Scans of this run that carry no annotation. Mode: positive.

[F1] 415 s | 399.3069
  Ion m/z      Int.
 124.9992       272
 133.9678       227
 171.0387       184
 184.0726      2223
 201.0133       153
 227.0583       213
 227.1369       204
 227.1753       175
 244.2086       168
 275.2239       227
 321.3299       171
 342.2140       153
 395.2099       182
 399.3065     10000

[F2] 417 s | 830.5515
  Ion m/z      Int.
 184.0715     10000
 185.0745       570
 645.4696      1835
 646.4689       925
 647.4866      3027
 648.4879      1145
 649.4954       211
 769.4651      1033
 770.4691       550
 771.4781      2218
 772.4844       866
 773.4814       264
 828.5305       679
 830.5508      1300

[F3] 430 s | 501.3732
  Ion m/z      Int.
 104.1111       142
 105.1137       111
 154.0182        99
 184.0735      1360
 185.0777       129
 190.1024       115
 207.0266       111
 207.2643       102
 305.1640       244
 498.2669       167
 501.3763     10000

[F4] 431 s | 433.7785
  Ion m/z      Int.
 124.9945       729
 146.9796      1050
 163.0054       657
 184.0691     10000
 185.0762      1503
 247.0814      2539
 253.0763      1065
 283.1166      1036
 331.2132       729
 335.2832       657
 383.2165      1145
 384.2151       948
 401.2173       722
 402.2216      1233

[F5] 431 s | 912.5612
  Ion m/z      Int.
 184.0712     10000
 185.0710      1071
 661.5016      4087
 662.5048      1300
 785.4979      3604
 786.4249       522
 786.5045      1923
 844.5742      4663
 845.5534      1598
 846.5761       767
 851.4978       526
 853.4955       781
 855.5336       705
 910.5652       520

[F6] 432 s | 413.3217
  Ion m/z      Int.
 124.9910       192
 135.1134       164
 159.0760       180
 163.1506       162
 184.0723      3394
 195.1160       176
 217.0952       236
 232.1795       201
 341.2135       166
 413.3213     10000

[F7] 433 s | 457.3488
  Ion m/z      Int.
 102.0887       249
 120.0540       228
 125.0033       242
 137.0417       447
 181.1318       255
 184.0724      3772
 230.0212       232
 287.1394       235
 419.2522       225
 457.3463     10000

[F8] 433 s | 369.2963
  Ion m/z      Int.
 369.1852       548
 369.2951     10000

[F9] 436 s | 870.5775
  Ion m/z      Int.
 146.9789       329
 184.0717     10000
 185.0760       732
 685.4978       289
 687.5198      5161
 688.5206      2367
 689.5180       743
 809.4666       459
 811.5096      3066
 812.5188      1455
 813.4395       324
 813.5110       441
 868.5591       378
 870.5897      1836

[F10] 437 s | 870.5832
  Ion m/z      Int.
 184.0710     10000
 185.0740       881
 675.5156       408
 687.5173      4844
 688.5214      2002
 689.5238       513
 691.5091       508
 809.4672       603
 811.5067      2859
 812.5132      1462
 813.4902       458
 813.5144       502
 815.5074       545
 870.5862      2094

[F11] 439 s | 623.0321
  Ion m/z      Int.
 184.0739      2559
 289.9279       893
 331.9527      1609
 351.9376       902
 393.9664      3122
 413.9754      1410
 415.9671      1806
 455.9863      2678
 475.9924      2700
 477.9834      5024
 540.0060     10000
 541.0045      1203
 558.0146      3234
 623.0333      9728

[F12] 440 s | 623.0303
  Ion m/z      Int.
 184.0714      3111
 331.9426      1090
 351.9620       866
 393.9659      2787
 413.9723      2111
 415.9701      1216
 455.9835      1360
 457.9824      1121
 475.9980      2528
 477.9901      4211
 540.0058     10000
 541.0068      1186
 558.0109      2881
 623.0310      8168

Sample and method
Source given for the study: animalia
Acquired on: maXis
Preparation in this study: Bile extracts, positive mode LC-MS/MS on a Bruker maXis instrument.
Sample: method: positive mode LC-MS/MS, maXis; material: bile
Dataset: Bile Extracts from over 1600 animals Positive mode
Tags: Bile Acids, Animals, Bile Salts
Repository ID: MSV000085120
